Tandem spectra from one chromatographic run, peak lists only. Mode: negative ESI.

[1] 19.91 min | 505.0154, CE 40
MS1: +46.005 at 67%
MEDIUM: [118.9891]
TALL: [111.8615; 118.0010; 135.0794; 153.0546; 206.9866; 213.9818; 232.0170; 232.9683; 251.0125; 268.9777; 278.9828; 281.0033; 290.9853; 298.9947; 309.9878; 310.9908; 340.9850; 344.7936; 366.9819; 372.7199; 425.9960]

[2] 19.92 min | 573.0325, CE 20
TALL: [101.9270; 112.9817; 183.1342; 303.0291; 304.9723; 316.9976; 319.1412; 359.9821; 367.0132; 369.0030; 374.0069; 385.0034; 399.9955; 404.9806; 407.0318; 429.0173; 430.0565; 447.0082; 452.9773; 454.3937; 535.0198; 553.0035]

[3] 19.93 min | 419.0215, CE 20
MEDIUM: [170.0264; 224.9943; 234.9996; 286.9922; 295.1284; 339.0202; 359.1735]
TALL: [154.9902; 170.9788; 192.8617; 208.9758; 228.9956; 246.9808; 255.0041; 264.0112; 289.1013; 290.9479; 290.9893; 294.9780; 298.9897; 309.9868; 312.9887]

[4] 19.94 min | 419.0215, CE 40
SHORT: [120.9423; 153.8216; 189.8824; 213.2092; 290.1445; 377.0097]
MEDIUM: [129.0886; 164.9962; 206.9823; 214.9855; 223.9617; 224.9953; 254.9547; 273.9936; 401.2300]
TALL: [108.9893; 160.9996; 163.0173; 230.9837; 234.9977; 249.0178; 266.9872]

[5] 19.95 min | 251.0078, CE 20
SHORT: [168.1457; 191.0459; 192.8439; 236.9061]
MEDIUM: [171.0014; 180.0318; 194.9890]
TALL: [116.9949; 142.9939; 230.9833; 231.0008]

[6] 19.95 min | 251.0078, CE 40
SHORT: [109.0203; 116.0978; 124.9514; 127.0235; 134.1343; 141.1866; 142.0359; 162.9213; 162.9923; 163.8323; 179.2234; 204.8800; 220.0812; 226.0630; 234.1689; 238.2351; 242.7316]
MEDIUM: [103.1058]
TALL: [108.9888; 113.9932; 116.9928; 134.1097]

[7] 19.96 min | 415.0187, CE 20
MEDIUM: [250.9942; 251.1905; 255.1194; 272.9952; 309.2030; 312.9929; 355.0153; 369.1891]
TALL: [119.0114; 133.9814; 140.9973; 246.9814; 257.0107; 268.9830; 271.0018; 278.9857; 282.2130; 290.9944; 310.9911; 316.0030; 334.9740; 352.0037]

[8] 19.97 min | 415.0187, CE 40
SHORT: [141.0633]
MEDIUM: [105.9960; 137.0043; 154.8029; 211.0186; 229.0105; 238.9874; 247.0192; 250.9904; 264.0161; 398.0095]
TALL: [128.9922; 166.9841; 168.9777; 192.9866; 202.9941; 230.9889; 240.9902; 252.0004; 266.9857; 268.9884; 274.9814]

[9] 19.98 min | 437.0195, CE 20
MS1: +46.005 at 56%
MEDIUM: [159.9691; 240.0195; 241.1903; 313.0126; 315.0357; 328.9930; 358.1344; 358.1811]
TALL: [113.0572; 146.9851; 207.0240; 242.9872; 266.7260; 268.9795; 271.0027; 280.9809; 293.0065; 296.9760; 326.0258; 343.1584; 346.9981; 356.9918]

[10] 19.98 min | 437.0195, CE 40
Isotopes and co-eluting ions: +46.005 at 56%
SHORT: [221.0003; 241.7522; 339.8910; 393.9509]
MEDIUM: [230.9411; 291.2744]
TALL: [120.9903; 143.0112; 178.9990; 195.0044; 222.9948; 240.9873; 252.9915; 257.0077; 259.0013; 261.2934; 276.9900; 284.0096; 290.9820; 315.0085; 322.9735; 343.0005]

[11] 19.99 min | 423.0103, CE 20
SHORT: [210.9962; 213.9456; 237.1898; 262.2627; 350.0417]
MEDIUM: [127.0004; 254.9999; 278.2630; 284.9747; 296.9944; 316.9663; 335.2917; 351.2852; 362.9792]
TALL: [131.0151; 164.9785; 248.9946; 298.9964; 312.9758; 313.0004; 342.9788; 403.0205]

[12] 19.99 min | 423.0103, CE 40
SHORT: [119.9007; 124.1598; 136.0154; 204.8103; 224.2668; 231.1620; 362.2252; 406.1335; 407.6765]
MEDIUM: [102.0108; 187.0152; 228.9836; 278.9911; 326.9381; 360.3286]
TALL: [108.9877; 136.0011; 181.0093; 238.9875; 297.9867; 342.9813; 355.1865]

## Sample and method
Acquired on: Agilent 6560 Ion Mobility
Method: negative mode, DDA, reversed phase lipidomics
Run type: pooled QC
Sample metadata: chromatography: Reversed phase; Thermo Hypersil GOLD aQ (100 x 2.1mm,1.9um); material: Kidney
Data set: Hypertonic stress promotes intracellular lipid accumulation via glutamine anaplerosis
